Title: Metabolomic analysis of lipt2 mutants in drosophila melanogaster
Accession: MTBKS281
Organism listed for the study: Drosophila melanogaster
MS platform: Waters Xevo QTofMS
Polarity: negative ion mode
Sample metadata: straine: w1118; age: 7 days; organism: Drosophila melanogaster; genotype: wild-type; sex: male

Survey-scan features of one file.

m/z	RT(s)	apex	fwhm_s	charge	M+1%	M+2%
120.926	369	7.3e0	9	-	-	-
128.958	369	2.1e1	8	-	-	-
202.097	370	1.4e1	8	-	-	-
137.896	370	4.1e0	6	-	-	-
100.932	372	2.0e1	15	-	-	-
102.958	372	9.1e0	9	-	-	-
195.816	373	6.1e0	8	-	-	-
202.989	374	2.1e1	24	-	-	-
157.994	374	2.1e1	18	-	-	-
192.957	374	1.0e1	6	-	-	-
134.032	374	2.0e0	13	-	-	-
100.022	374	2.0e0	6	-	-	-
103.043	375	4.1e0	6	-	-	-
185.970	375	3.0e0	5	-	-	-
130.945	376	2.6e1	4	-	-	-
200.101	376	1.7e1	11	-	-	-
144.975	376	1.1e1	8	-	-	-
134.896	376	2.2e1	10	-	-	-
118.931	376	2.1e1	7	-	-	-
119.035	377	2.3e1	22	-	-	-
136.887	377	9.1e0	4	-	-	-
96.970	377	5.1e0	10	-	-	-
112.986	378	1.9e1	20	-	-	-
142.015	378	1.2e1	5	-	-	-
238.994	378	6.1e0	9	-	-	-
131.949	378	5.1e0	5	-	-	-
120.927	379	6.1e0	5	-	-	-
576.026	380	2.9e1	5	1	31	56
190.019	381	3.0e1	5	-	-	-
746.060	381	1.7e1	8	-	-	-
134.947	381	9.1e0	8	-	-	-
99.011	381	4.1e0	4	-	-	-
103.005	381	3.0e0	7	-	-	-
112.984	381	1.3e1	6	-	-	-
701.072	381	1.2e1	5	-	-	-
542.045	381	5.1e0	8	-	-	-
853.111	381	2.0e0	4	-	-	-
147.064	383	4.1e0	6	-	-	-
74.944	383	9.6e0	6	-	-	-
116.932	384	9.1e0	8	-	-	-
94.926	384	6.1e0	6	-	-	-
197.042	384	5.7e0	6	-	-	-
202.985	385	1.7e1	8	-	-	-
142.019	385	1.5e1	11	-	-	-
60.017	385	7.3e0	25	-	-	-
114.054	385	4.1e0	4	-	-	-
154.898	385	2.0e0	6	-	-	-
103.044	386	5.1e0	5	-	-	-
112.897	386	6.9e0	4	-	-	-
300.963	386	3.0e0	4	-	-	-
144.063	386	2.0e0	4	-	-	-
108.903	387	2.2e1	14	-	-	-
119.035	387	1.9e1	7	-	-	-
181.074	387	1.8e1	7	-	-	-
144.977	387	1.1e1	4	-	-	-
434.940	388	3.0e0	7	-	-	-
157.993	388	2.1e1	11	-	-	-
134.944	388	1.4e1	8	-	-	-
73.029	388	1.4e1	8	-	-	-
100.933	389	1.3e1	8	-	-	-
228.161	389	1.3e1	8	-	-	-
314.977	389	4.3e0	6	-	-	-
201.024	390	5.1e0	3	-	-	-
199.807	391	2.6e1	3	-	-	-
206.944	391	1.5e1	4	-	-	-
89.025	392	2.1e1	5	-	-	-
105.024	392	3.0e0	7	-	-	-
304.992	393	2.7e1	8	-	-	-
268.949	393	1.9e1	6	-	-	-
134.855	393	9.7e0	6	-	-	-
245.947	393	1.2e1	5	-	-	-
376.954	393	1.1e1	9	-	-	-
190.972	393	1.1e1	7	-	-	-
230.987	393	1.1e1	5	-	-	-
514.912	393	5.1e0	6	-	-	-
128.002	393	4.1e0	7	-	-	-
119.034	394	2.4e1	12	-	-	-
116.011	394	1.7e1	8	-	-	-
244.904	394	1.4e1	6	-	-	-
364.932	394	7.1e0	6	-	-	-
136.894	394	4.1e0	6	-	-	-
246.901	394	4.1e0	7	-	-	-
101.019	394	4.1e0	5	-	-	-
87.044	395	2.1e1	11	-	-	-
87.008	395	1.4e1	14	-	-	-
268.943	395	1.2e1	6	-	-	-
142.014	395	1.1e1	5	-	-	-
190.028	395	6.1e0	4	-	-	-
72.992	396	1.2e1	8	-	-	-
215.017	396	9.1e0	4	-	-	-
192.965	396	6.1e0	8	-	-	-
112.897	396	6.1e0	2	-	-	-
160.061	396	3.0e0	4	-	-	-
232.054	397	2.7e1	8	-	-	-
137.023	397	7.1e0	7	-	-	-
108.902	399	2.0e1	8	-	-	-
134.943	399	1.4e1	7	-	-	-
228.923	400	5.1e0	4	-	-	-
112.893	400	3.0e0	6	-	-	-
122.023	401	2.5e1	8	-	-	-
87.047	401	2.0e1	10	-	-	-
228.159	401	1.5e1	5	-	-	-
155.078	401	4.1e0	7	-	-	-
78.038	401	4.1e0	5	-	-	-
134.767	401	4.1e0	6	-	-	-
220.966	403	1.6e1	5	-	-	-
85.028	403	1.2e1	8	-	-	-
114.058	403	7.1e0	6	-	-	-
60.017	403	6.1e0	14	-	-	-
73.030	403	4.1e0	3	-	-	-
229.171	403	3.0e0	3	-	-	-
101.024	404	2.4e1	8	-	-	-
103.037	404	1.3e1	8	-	-	-
282.963	404	1.1e1	7	-	-	-
144.974	404	9.4e0	3	-	-	-
103.040	404	1.0e1	10	-	-	-
116.007	404	6.1e0	6	-	-	-
202.987	405	1.9e1	8	-	-	-
119.035	405	1.9e1	21	-	-	-
136.894	406	4.1e0	8	-	-	-
192.968	407	6.9e0	6	-	-	-
190.013	407	5.1e0	8	-	-	-
197.032	408	5.5e0	4	-	-	-
231.057	408	4.1e0	4	-	-	-
108.902	409	2.5e1	9	-	-	-
110.900	409	1.8e1	18	-	-	-
134.945	409	1.1e1	4	-	-	-
352.932	409	7.1e0	6	-	-	-
130.944	409	1.4e1	11	-	-	-
228.039	409	5.1e0	5	-	-	-
142.017	410	1.8e1	6	-	-	-
199.802	410	1.8e1	6	-	-	-
118.026	410	2.0e0	4	-	-	-
200.095	411	1.8e1	8	-	-	-
114.019	411	1.7e1	10	-	-	-
118.928	411	2.0e1	8	-	-	-
112.986	411	2.0e1	10	-	-	-
102.955	411	8.1e0	6	-	-	-
92.932	411	8.1e0	4	-	-	-
116.932	411	6.2e0	9	-	-	-
112.895	411	5.1e0	6	-	-	-
299.007	411	4.1e0	9	-	-	-
128.960	412	2.7e1	10	-	-	-
185.063	412	1.0e1	8	-	-	-
94.930	412	5.1e0	6	-	-	-
118.970	413	1.3e1	5	-	-	-
143.972	413	7.8e0	3	-	-	-
99.046	414	1.5e1	6	-	-	-
302.939	414	4.4e0	8	-	-	-
203.990	414	3.0e0	2	-	-	-
71.015	415	8.1e0	8	-	-	-
131.032	416	3.0e1	6	-	-	-
715.100	416	2.6e1	4	1	46	-
105.011	416	3.0e0	6	-	-	-
131.037	417	2.3e1	5	-	-	-
74.941	417	1.1e1	8	-	-	-
202.089	418	1.5e1	10	-	-	-
384.024	418	9.1e0	4	-	-	-
526.021	418	6.1e0	6	-	-	-
197.032	418	4.1e0	4	-	-	-
404.015	418	2.1e1	4	-	-	-
349.055	418	1.6e1	9	-	-	-
85.031	418	3.0e0	6	-	-	-
116.928	419	7.6e0	6	-	-	-
103.043	419	5.1e0	6	-	-	-
878.969	419	3.0e0	3	-	-	-
192.953	420	8.3e0	4	-	-	-
104.951	420	3.0e0	4	-	-	-
201.020	421	8.1e0	4	-	-	-
171.067	421	1.3e1	4	-	-	-
136.889	421	6.1e0	3	-	-	-
120.924	421	6.1e0	5	-	-	-
134.892	422	1.7e1	8	-	-	-
202.094	422	1.3e1	6	-	-	-
197.812	422	8.1e0	3	-	-	-
125.041	422	7.9e0	8	-	-	-
60.018	422	7.1e0	8	-	-	-
101.023	423	6.1e0	8	-	-	-
201.797	423	3.0e0	6	-	-	-
185.059	423	1.3e1	7	-	-	-
144.973	423	1.1e1	5	-	-	-
128.957	424	2.2e1	7	-	-	-
92.930	424	7.1e0	6	-	-	-
157.996	425	2.4e1	27	-	-	-
115.001	425	2.3e1	5	-	-	-
130.948	425	1.7e1	14	-	-	-
89.022	425	1.6e1	12	-	-	-
73.027	425	3.6e0	8	-	-	-
181.066	426	1.7e1	8	-	-	-
134.944	426	1.2e1	18	-	-	-
128.045	426	3.0e0	7	-	-	-
109.068	426	3.0e0	7	-	-	-
87.007	427	7.4e0	7	-	-	-
147.031	428	1.2e1	6	-	-	-
94.928	428	6.1e0	4	-	-	-
103.044	428	4.1e0	6	-	-	-
118.930	428	2.1e1	6	-	-	-
102.959	428	1.1e1	13	-	-	-
91.008	428	4.1e0	3	-	-	-
99.043	429	1.7e1	10	-	-	-
295.955	429	7.1e0	6	-	-	-
161.081	429	3.0e0	4	-	-	-
338.930	429	3.0e0	5	-	-	-
117.018	430	9.1e0	10	-	-	-
88.039	430	7.6e0	6	-	-	-
129.052	430	3.0e0	7	-	-	-
130.050	431	1.9e1	6	-	-	-
156.023	431	1.6e1	5	-	-	-
142.020	432	1.7e1	10	-	-	-
285.930	432	1.0e1	6	-	-	-
238.998	432	7.1e0	7	-	-	-
87.045	433	2.9e1	24	-	-	-
112.986	434	2.6e1	11	-	-	-
110.904	434	1.6e1	6	-	-	-
130.944	435	2.2e1	17	-	-	-
118.930	435	2.1e1	15	-	-	-
202.986	435	2.1e1	17	-	-	-
128.958	435	2.2e1	5	-	-	-
147.066	435	9.1e0	6	-	-	-
155.001	435	5.1e0	6	-	-	-
119.033	436	2.2e1	16	-	-	-
110.899	436	2.1e1	23	-	-	-
181.073	436	1.9e1	31	-	-	-
116.972	436	1.9e1	19	-	-	-
219.050	436	9.1e0	3	-	-	-
131.945	436	6.1e0	4	-	-	-
218.005	437	9.1e0	3	-	-	-
136.895	437	4.1e0	6	-	-	-
216.920	437	3.2e0	5	-	-	-
80.978	437	3.0e0	7	-	-	-
119.037	437	2.0e1	4	-	-	-
218.140	437	3.0e0	4	-	-	-
186.074	438	2.6e1	8	-	-	-
157.994	438	2.3e1	11	-	-	-
108.902	438	2.2e1	22	-	-	-
200.095	438	2.2e1	10	-	-	-
159.941	438	3.0e0	6	-	-	-
94.927	439	6.1e0	4	-	-	-
105.015	439	5.1e0	5	-	-	-
92.930	439	1.0e1	10	-	-	-
159.063	439	8.1e0	6	-	-	-
170.834	439	6.1e0	5	-	-	-
127.043	440	1.2e1	5	-	-	-
254.964	440	9.1e0	13	-	-	-
160.931	440	7.9e0	9	-	-	-
73.035	440	4.1e0	6	-	-	-
134.037	440	3.0e0	5	-	-	-
134.943	441	1.4e1	18	-	-	-
120.928	441	9.1e0	20	-	-	-
74.941	441	8.1e0	11	-	-	-
128.033	442	1.2e1	7	-	-	-
112.042	442	6.1e0	13	-	-	-
129.053	442	6.1e0	8	-	-	-
112.897	442	3.1e0	6	-	-	-
366.947	442	7.1e0	3	-	-	-
60.020	442	5.1e0	10	-	-	-
199.807	443	1.4e1	8	-	-	-
118.974	443	6.1e0	4	-	-	-
354.949	443	2.0e0	6	-	-	-
117.021	444	2.9e1	6	-	-	-
218.945	444	1.2e1	6	-	-	-
125.039	444	1.1e1	5	-	-	-
101.934	444	4.1e0	14	-	-	-
91.009	444	2.0e0	4	-	-	-
195.808	444	2.1e1	19	-	-	-
240.934	444	7.9e0	6	-	-	-
83.047	445	5.1e0	8	-	-	-
104.950	445	5.1e0	6	-	-	-
102.955	446	1.4e1	3	-	-	-
99.047	446	6.1e0	6	-	-	-
132.944	447	2.3e1	6	-	-	-
88.040	447	1.2e1	9	-	-	-
147.067	447	1.0e1	13	-	-	-
157.996	449	2.2e1	10	-	-	-
437.206	449	6.1e0	5	-	-	-
110.024	449	5.1e0	6	-	-	-
188.940	450	2.7e1	7	-	-	-
89.023	450	1.7e1	13	-	-	-
134.898	451	2.1e1	10	-	-	-
190.932	451	1.0e1	4	-	-	-
136.896	451	9.1e0	6	-	-	-
153.867	451	4.1e0	8	-	-	-
134.893	451	2.2e1	7	-	-	-
150.980	451	1.9e1	6	-	-	-
174.958	451	8.1e0	5	-	-	-
109.044	451	3.0e0	8	-	-	-
96.963	452	3.0e1	4	-	-	-
100.934	452	2.3e1	52	-	-	-
212.979	452	2.1e1	4	-	-	-
434.956	453	3.0e0	7	-	-	-
142.020	453	1.6e1	11	-	-	-
114.012	453	4.1e0	6	-	-	-
159.067	454	1.1e1	5	-	-	-
102.956	455	8.1e0	6	-	-	-
91.004	455	3.0e0	6	-	-	-
336.954	456	2.0e0	7	-	-	-
134.948	456	1.2e1	6	-	-	-
145.987	456	3.0e0	4	-	-	-
110.899	457	2.1e1	22	-	-	-
127.043	457	1.4e1	9	-	-	-
159.071	457	9.1e0	10	-	-	-
74.944	457	6.9e0	10	-	-	-
83.051	457	5.1e0	9	-	-	-
87.046	458	2.9e1	15	-	-	-
155.862	458	4.1e0	6	-	-	-
128.958	458	2.9e1	29	-	-	-
116.974	458	1.8e1	15	-	-	-
145.017	458	6.6e0	10	-	-	-
104.953	458	6.1e0	4	-	-	-
200.099	459	1.2e1	7	-	-	-
161.082	460	1.3e1	13	-	-	-
117.016	460	1.3e1	4	-	-	-
92.924	460	8.1e0	8	-	-	-
112.984	460	2.2e1	15	-	-	-
127.039	460	1.8e1	6	-	-	-
99.045	460	8.1e0	13	-	-	-
97.966	460	4.1e0	4	-	-	-
108.903	461	2.4e1	36	-	-	-
144.973	461	1.2e1	7	-	-	-
136.884	461	5.1e0	5	-	-	-
60.022	462	5.1e0	6	-	-	-
135.897	462	3.8e0	5	-	-	-
273.004	463	9.1e0	6	-	-	-
346.057	463	6.1e0	6	-	-	-
257.830	463	3.0e0	5	-	-	-
202.094	464	1.6e1	17	-	-	-
89.028	464	1.4e1	19	-	-	-
171.066	464	8.1e0	4	-	-	-
120.925	464	7.1e0	5	-	-	-
336.965	464	6.1e0	5	-	-	-
94.927	464	6.1e0	17	-	-	-
197.813	465	2.2e1	6	-	-	-
118.928	465	2.2e1	17	-	-	-
60.016	465	7.1e0	7	-	-	-
88.989	465	3.0e0	8	-	-	-
101.022	466	5.1e0	5	-	-	-
88.046	467	4.1e0	6	-	-	-
120.033	467	3.0e0	3	-	-	-
119.035	467	2.5e1	22	-	-	-
376.946	468	1.8e1	6	-	-	-
94.923	468	7.1e0	8	-	-	-
134.894	469	2.2e1	4	-	-	-
184.059	469	1.2e1	14	-	-	-
199.808	470	2.1e1	13	-	-	-
117.020	470	8.8e0	17	-	-	-
186.078	470	6.4e0	6	-	-	-
200.102	470	1.7e1	7	-	-	-
202.091	470	1.5e1	4	-	-	-
98.956	471	1.6e1	5	-	-	-
105.016	471	6.0e0	4	-	-	-
240.954	471	5.1e0	10	-	-	-
68.997	471	2.0e0	6	-	-	-
343.524	472	2.2e1	5	-	-	-
763.960	472	1.6e1	6	-	-	-
136.893	472	1.0e1	3	-	-	-
118.969	472	5.1e0	8	-	-	-
74.944	472	1.3e1	6	-	-	-
690.068	472	1.0e1	6	-	-	-
91.004	472	3.0e0	6	-	-	-
134.945	473	1.5e1	17	-	-	-
99.048	474	7.1e0	6	-	-	-
147.064	474	5.1e0	5	-	-	-
199.805	474	2.0e1	11	-	-	-
202.097	474	1.8e1	13	-	-	-
112.041	474	1.0e1	10	-	-	-
68.051	474	5.1e0	3	-	-	-
128.037	474	3.8e0	5	-	-	-
280.134	475	2.4e1	15	-	-	-
282.131	475	1.0e1	8	-	-	-
162.843	475	6.1e0	5	-	-	-
119.035	476	2.3e1	10	-	-	-
118.929	476	1.7e1	6	-	-	-
130.945	477	2.4e1	15	-	-	-
137.029	477	4.8e0	4	-	-	-
101.934	477	2.0e0	10	-	-	-
100.933	477	1.8e1	17	-	-	-
103.042	477	7.1e0	4	-	-	-
169.047	477	4.1e0	11	-	-	-
110.896	478	1.5e1	5	-	-	-
102.956	478	1.2e1	17	-	-	-
170.999	478	4.1e0	3	-	-	-
729.079	479	1.6e1	5	-	-	-
202.989	479	1.4e1	6	-	-	-
144.067	479	6.1e0	4	-	-	-
205.068	479	5.1e0	5	-	-	-
68.054	479	5.1e0	4	-	-	-
200.096	479	1.7e1	5	-	-	-
159.067	479	7.1e0	5	-	-	-
101.934	479	2.0e0	10	-	-	-
134.895	480	1.0e1	10	-	-	-
145.050	480	6.1e0	6	-	-	-
117.057	481	5.1e0	8	-	-	-
143.976	481	7.1e0	6	-	-	-
112.897	481	3.0e0	8	-	-	-
128.957	482	2.2e1	6	-	-	-
184.062	482	1.5e1	6	-	-	-
92.928	483	1.1e1	4	-	-	-
118.967	483	6.1e0	11	-	-	-
116.927	484	6.1e0	6	-	-	-
196.998	484	2.0e0	6	-	-	-
